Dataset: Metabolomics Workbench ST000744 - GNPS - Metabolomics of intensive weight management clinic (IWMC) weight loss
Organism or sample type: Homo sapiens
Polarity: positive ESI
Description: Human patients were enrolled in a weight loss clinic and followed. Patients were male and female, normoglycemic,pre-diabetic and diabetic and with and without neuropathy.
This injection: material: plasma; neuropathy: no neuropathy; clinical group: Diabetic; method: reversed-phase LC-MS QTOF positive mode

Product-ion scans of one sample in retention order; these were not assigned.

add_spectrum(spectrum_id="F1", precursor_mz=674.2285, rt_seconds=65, mz=np.array([614.181,616.176,674.230,557.166,638.156]), intensity=np.array([100,76,20,3,2]))

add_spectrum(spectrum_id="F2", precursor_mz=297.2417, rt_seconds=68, mz=np.array([149.023,150.026,280.162,297.244,279.230,206.086,205.086,261.219,121.029,279.177,57.077,122.034,223.161,107.085,133.066,214.954,154.086,141.091,135.114,181.153,121.097]), intensity=np.array([100,90,43,36,22,19,8,6,5,3,3,3,3,3,3,2,2,2,2,2,2]))

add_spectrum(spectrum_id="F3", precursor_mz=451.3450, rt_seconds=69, mz=np.array([415.354,433.365,391.359,433.328,387.326,434.173,279.233,405.373,395.099,391.171,397.318,416.325,389.331,389.348,434.346,398.314,397.357,434.318,397.341,251.210,317.270,415.306,263.233,369.325,261.228,147.115,371.335,379.303,397.298,119.082,81.075,203.181,59.063,405.324,123.124,133.103]), intensity=np.array([100,70,61,18,14,11,10,9,9,9,8,8,6,6,6,5,5,5,5,4,4,4,4,4,4,3,3,3,3,3,3,3,3,2,2,2]))

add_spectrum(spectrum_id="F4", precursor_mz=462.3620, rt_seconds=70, mz=np.array([445.327,223.168,427.320,409.310,221.152,205.157,429.087,187.150,135.075,385.310,421.189,341.023,163.149,133.066,134.070,161.134,444.329,251.124,311.186,149.134,325.211,235.167,427.357,399.336,349.285,232.105,315.212,294.232,233.116,383.966,339.228,331.261,233.099,445.245,297.221,325.250]), intensity=np.array([100,59,37,27,19,18,17,12,12,12,12,11,11,9,9,9,8,8,8,7,7,7,6,6,6,6,5,5,5,5,5,5,5,5,4,4]))

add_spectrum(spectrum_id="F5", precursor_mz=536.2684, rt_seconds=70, mz=np.array([501.392,519.233,536.260,519.405,449.147,393.084,465.370,483.379,105.070,277.216,399.177,340.254,279.122,223.168,405.310,483.402,133.066,518.395,389.339,281.057,205.158,405.289,371.295,478.191,455.384,407.310,279.231,345.273,391.287,339.249,337.019,369.277,341.247,387.287,389.267,221.148]), intensity=np.array([100,99,52,42,24,19,15,15,11,11,9,8,8,8,8,6,6,6,6,5,5,4,4,4,4,4,4,3,3,3,3,3,3,2,2,2]))

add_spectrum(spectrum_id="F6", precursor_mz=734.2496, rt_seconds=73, mz=np.array([616.175,674.226,734.247]), intensity=np.array([100,25,14]))

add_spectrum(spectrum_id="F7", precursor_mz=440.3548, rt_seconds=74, mz=np.array([440.350,273.149,423.333,133.065,423.219,289.140,123.079,422.346,405.250,149.023,376.349,405.340,283.170,133.089,180.979,119.084,89.058,339.227,404.321,377.299,59.060,139.079,199.000,404.363,387.330,81.073,321.213,273.241,261.116,232.207,105.073]), intensity=np.array([100,90,51,32,16,13,10,9,8,7,6,6,6,6,5,4,4,4,4,3,3,3,3,3,3,2,2,2,2,2,2]))

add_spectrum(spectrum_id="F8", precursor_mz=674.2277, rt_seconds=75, mz=np.array([616.177,614.180,674.226,557.164,503.298]), intensity=np.array([100,56,29,4,2]))

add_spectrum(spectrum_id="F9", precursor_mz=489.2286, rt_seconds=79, mz=np.array([489.227,59.064,472.276,416.215,119.084,418.375,454.399,471.340,135.081,431.182,120.090,436.385,472.350,303.238,282.144,436.401,281.141,209.114,223.048,211.092,471.392,295.108,321.234,133.065,105.069,136.080,250.119,428.938,429.005,239.159,415.237]), intensity=np.array([100,25,16,9,5,4,3,3,3,2,2,2,2,2,2,2,2,1,1,1,1,1,1,1,1,1,1,1,1,1,1]))

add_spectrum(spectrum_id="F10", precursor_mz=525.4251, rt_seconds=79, mz=np.array([525.422,59.063,466.274,508.278,482.226,507.329,507.388,111.090,507.355,508.345,482.242,507.420,490.386,472.345,462.340,337.214,490.397,465.217,464.241,447.370,508.252,321.189,447.357,385.280,384.256,329.269]), intensity=np.array([100,19,13,12,9,8,7,7,6,5,5,4,4,4,3,3,3,2,2,2,2,1,1,1,1,1]))

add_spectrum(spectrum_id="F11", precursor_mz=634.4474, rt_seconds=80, mz=np.array([634.448,617.175,617.424,572.180,291.232,499.150,616.161,133.084,557.160,247.207,556.148,574.335,177.110,335.268,221.143,491.278,574.262,441.324,89.060,632.409,561.141,558.155,498.137,573.404,571.179,403.229]), intensity=np.array([100,25,16,4,3,3,2,2,2,2,2,1,1,1,1,1,1,1,1,1,1,1,1,1,1,1]))

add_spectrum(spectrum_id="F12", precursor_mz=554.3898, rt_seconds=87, mz=np.array([496.339,184.071,554.396,519.401,537.416,501.394,478.335]), intensity=np.array([100,30,22,13,11,5,3]))

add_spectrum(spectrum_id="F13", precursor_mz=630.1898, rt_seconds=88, mz=np.array([630.191,570.262,557.163,571.181,279.227,613.492,594.299,297.242,572.375,281.247,299.260,613.466,612.163,301.141,613.170,104.109,613.257,572.351,571.146,570.357,515.824,514.301,317.269,173.125,594.319]), intensity=np.array([100,11,7,5,4,4,3,3,3,2,2,2,1,1,1,1,1,1,1,1,1,1,1,1,1]))

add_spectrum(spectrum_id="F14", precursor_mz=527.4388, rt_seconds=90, mz=np.array([527.440,59.063,525.756,386.271,486.260,509.412,219.176,492.369,467.236,474.370,518.312,510.393,456.349,428.347,113.097,467.166,425.104]), intensity=np.array([100,20,2,2,2,1,1,1,1,1,1,1,1,1,1,1,1]))

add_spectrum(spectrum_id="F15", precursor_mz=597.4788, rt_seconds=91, mz=np.array([597.477,496.340,59.063,535.283,184.075,319.113,537.345,478.328,537.248,580.179,319.230,301.139,104.108,318.124,535.320,524.118,517.352,595.459,537.287,518.319,517.388,501.273,580.301,562.491,543.470,477.290]), intensity=np.array([100,12,8,3,2,2,2,2,1,1,1,1,1,1,1,1,1,1,1,1,1,1,1,1,1,1]))

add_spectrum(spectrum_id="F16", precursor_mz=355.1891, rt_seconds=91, mz=np.array([355.194,159.119,273.181,59.062,149.023,119.086,133.066,205.123,295.193,187.079,149.035,218.205,134.065,205.085,155.142,337.248,81.073,323.258,130.938,287.232,123.075,109.105]), intensity=np.array([100,79,76,42,38,29,23,23,21,18,16,16,15,15,15,10,5,5,5,5,3,3]))

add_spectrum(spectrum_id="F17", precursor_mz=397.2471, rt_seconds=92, mz=np.array([397.248,59.063,133.063,379.327,263.121,296.203,119.085,361.301,171.120,185.138,315.233,230.165,256.962,379.300,133.074,207.113,107.087,135.075,89.066,119.102,115.055,207.093,186.136,341.196,135.089,73.034]), intensity=np.array([100,31,12,12,9,7,7,6,6,4,3,3,3,3,3,3,3,2,2,2,1,1,1,1,1,1]))

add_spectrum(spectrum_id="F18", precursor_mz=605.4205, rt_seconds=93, mz=np.array([605.422,547.359,59.064,546.345,184.072,587.430,529.344,317.180,185.077]), intensity=np.array([100,12,2,2,1,1,1,1,1]))

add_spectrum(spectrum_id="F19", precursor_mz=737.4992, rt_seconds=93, mz=np.array([737.502,619.182,618.184,617.170,720.483,677.233,677.285,619.215,675.230,617.227,677.322,579.524,518.332,633.153,679.434,677.137,677.357,618.160]), intensity=np.array([100,17,7,5,5,3,3,3,2,2,1,1,1,1,1,1,1,1]))

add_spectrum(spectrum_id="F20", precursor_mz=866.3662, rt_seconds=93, mz=np.array([638.159,866.361,594.168,656.181,518.328,521.132,521.147,496.343,835.415,594.208]), intensity=np.array([100,94,11,10,10,9,5,4,3,3]))

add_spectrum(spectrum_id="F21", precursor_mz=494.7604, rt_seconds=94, mz=np.array([477.391,434.366,440.363,441.337,436.160,459.369,459.381,435.182,476.407,441.375,83.084,229.002,478.406,476.322,476.381,458.365,435.149,430.368,184.070,404.357,215.182,59.065,477.347,476.309,435.163,104.107]), intensity=np.array([100,74,50,43,42,36,36,34,30,28,23,23,22,22,22,22,21,14,14,14,10,8,7,7,7,3]))

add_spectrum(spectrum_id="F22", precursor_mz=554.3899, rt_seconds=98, mz=np.array([496.338,554.392,184.073,478.328,104.108]), intensity=np.array([100,15,12,8,3]))

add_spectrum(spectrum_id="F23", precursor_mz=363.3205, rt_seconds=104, mz=np.array([195.121,346.017,281.174,242.983,89.061,149.022,133.085,251.048,177.112,346.270,328.261,198.970,121.106,151.094,310.235,303.220,302.027,59.065,242.950,346.149,296.229,345.282,328.210,328.294,303.014,303.049,229.105,217.106,212.135,81.066,139.112,251.171,214.991]), intensity=np.array([100,38,33,23,21,19,15,13,12,12,10,9,7,6,6,6,6,6,5,5,5,4,4,4,4,4,3,3,3,3,2,2,2]))

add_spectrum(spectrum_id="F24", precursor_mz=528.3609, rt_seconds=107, mz=np.array([528.361,469.288,487.202,511.402,339.291,493.393,104.108,59.063,475.384,425.257,511.357,511.301,425.280,219.050,161.019,510.281,504.364,526.700,522.345,457.377,443.304,475.368]), intensity=np.array([100,26,9,3,3,2,2,2,2,2,2,1,1,1,1,1,1,1,1,1,1,1]))

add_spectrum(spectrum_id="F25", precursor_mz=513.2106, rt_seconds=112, mz=np.array([457.152,513.213,496.406,184.074,478.393,185.078,186.077,442.376,495.358,460.383]), intensity=np.array([100,42,10,6,6,4,4,3,3,2]))

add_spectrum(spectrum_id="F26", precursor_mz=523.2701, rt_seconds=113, mz=np.array([523.264,184.073,505.345,185.077,104.108,59.063,505.421,340.292,105.112,125.001,469.401,487.415]), intensity=np.array([100,77,42,20,18,15,12,5,5,4,4,3]))

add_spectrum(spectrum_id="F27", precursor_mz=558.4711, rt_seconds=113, mz=np.array([281.248,523.430,317.268,558.466,541.442,505.423,299.258,263.237,225.185,245.225,189.163,207.174,469.406,487.419,261.208,155.143,133.100,221.226,161.130,125.133,541.318,97.102,127.112,179.141,363.293,119.086,243.200]), intensity=np.array([100,74,71,65,62,40,30,18,9,8,8,8,5,5,4,3,3,2,2,2,2,2,2,2,2,2,2]))

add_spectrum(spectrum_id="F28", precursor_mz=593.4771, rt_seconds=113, mz=np.array([593.472,575.465,557.454,558.461,533.348,576.479,279.234,403.361,435.347,389.343,277.221,539.439,532.341,401.349,291.236,475.374,463.350,280.230,547.501,295.226,461.374,447.345,445.340,443.370,540.451,535.356,317.256,59.064,293.248,119.086,123.118,481.349,473.252,449.399,243.204,462.371]), intensity=np.array([100,52,27,17,15,9,8,6,6,6,4,4,4,3,3,3,3,2,2,2,2,2,2,2,2,2,2,2,2,2,2,2,2,1,1,1]))

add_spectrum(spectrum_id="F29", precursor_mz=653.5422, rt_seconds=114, mz=np.array([653.539,59.062,533.356,510.352,616.173,184.075,635.305,618.347,597.275,593.325,532.328,522.336,511.340,473.270,375.202,600.485,593.358,616.146]), intensity=np.array([100,6,1,1,1,1,1,1,1,1,1,1,1,1,1,1,1,1]))

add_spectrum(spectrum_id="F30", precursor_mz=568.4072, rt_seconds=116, mz=np.array([510.354,568.405,184.073,492.344,104.107]), intensity=np.array([100,19,10,6,2]))

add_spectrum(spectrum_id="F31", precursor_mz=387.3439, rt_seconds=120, mz=np.array([327.078,281.246,369.343,301.142,263.241,352.333,370.185,369.294,121.098,387.341,284.249,245.228,238.167,59.064,314.215,222.952,105.068,173.132,369.324,133.070,299.264,156.060,151.115,139.110,135.114,119.084,314.122,225.132,219.145,215.137,179.173]), intensity=np.array([100,69,55,52,49,44,39,39,29,23,23,21,21,19,18,15,14,13,13,12,12,8,8,8,8,7,6,5,5,5,4]))

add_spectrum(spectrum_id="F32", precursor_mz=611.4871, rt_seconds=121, mz=np.array([576.468,611.491,594.482,558.458,510.352,279.233,280.232,540.448,436.349,295.223,404.359,593.472,390.340,512.466,59.063,277.214,522.440,549.308,530.464,403.354,511.351,296.233,434.331,593.443]), intensity=np.array([100,82,74,44,23,7,7,7,5,5,5,4,3,3,3,3,3,3,3,2,2,2,2,2]))

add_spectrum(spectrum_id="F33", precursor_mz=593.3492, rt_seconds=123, mz=np.array([593.347,575.466,558.459,557.457,511.196,576.463,533.332,534.290,403.352,533.354,280.237,477.113,455.129,540.441,462.355,435.346,279.229,575.502,59.064,522.432,295.224,277.214,521.436,425.344,474.273,389.337,539.447,535.320,576.512,277.224,539.430,463.354,448.347,510.359,387.316,419.346]), intensity=np.array([100,48,40,23,15,15,6,6,5,5,4,4,4,4,4,4,3,3,3,3,3,3,2,2,2,2,2,2,2,2,2,2,2,1,1,1]))

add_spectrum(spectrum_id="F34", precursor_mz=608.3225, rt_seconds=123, mz=np.array([608.319,591.459,573.453,548.301,555.447,492.270,279.231,445.202,104.109,433.200,545.456,537.432,449.322,309.212,489.214,162.942,489.243,389.350,527.447,277.212,295.229,548.186,405.325,461.360,548.343,463.212,501.411,387.322,554.437,549.250,293.205,88.114]), intensity=np.array([100,13,13,7,4,4,3,3,2,2,2,1,1,1,1,1,1,1,1,1,1,1,1,1,1,1,1,1,1,1,1,1]))

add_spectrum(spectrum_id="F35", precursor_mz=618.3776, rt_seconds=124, mz=np.array([618.374,88.114,531.272,559.167,616.403,119.086]), intensity=np.array([100,33,4,2,1,1]))

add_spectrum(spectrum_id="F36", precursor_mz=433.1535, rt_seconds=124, mz=np.array([433.154,377.090,321.030,244.995,335.176,223.052,279.115,147.116,271.205,215.142,416.216,147.021,57.072,159.081,163.014,318.200,119.084,241.063,175.018,83.052,213.166,415.356]), intensity=np.array([100,26,10,5,5,4,4,4,3,2,2,2,1,1,1,1,1,1,1,1,1,1]))

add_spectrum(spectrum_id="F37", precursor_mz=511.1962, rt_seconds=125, mz=np.array([511.197,184.073,455.133,493.345,185.076,104.108,105.112,328.291,124.999,86.098]), intensity=np.array([100,51,38,30,13,12,3,3,2,2]))

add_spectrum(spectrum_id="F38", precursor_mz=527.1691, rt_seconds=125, mz=np.array([527.168,510.187,327.201,328.203,510.409,454.120,133.086,471.112,89.060,177.111,134.089,224.050,453.125,223.050,178.116,283.177,221.138,398.057,59.065,397.057,239.143,398.082,90.063,284.182,316.288,509.185,509.401,159.077,336.177]), intensity=np.array([100,41,28,26,13,12,9,7,6,4,3,2,2,2,2,2,2,2,2,2,1,1,1,1,1,1,1,1,1]))

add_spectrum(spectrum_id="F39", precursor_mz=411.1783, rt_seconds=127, mz=np.array([411.182,133.065,304.698,296.197,310.169,393.340,296.180,105.068,221.139,261.135,89.059,261.115,375.331,199.124,327.075,177.107,277.104,135.082,109.108,59.062,59.069]), intensity=np.array([100,59,10,8,8,4,4,4,4,3,3,3,2,2,2,2,2,2,2,2,1]))

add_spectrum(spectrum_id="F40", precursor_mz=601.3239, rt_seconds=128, mz=np.array([601.324,71.062,345.212,541.389,583.467,531.280,599.416,583.339]), intensity=np.array([100,16,2,1,1,1,1,1]))
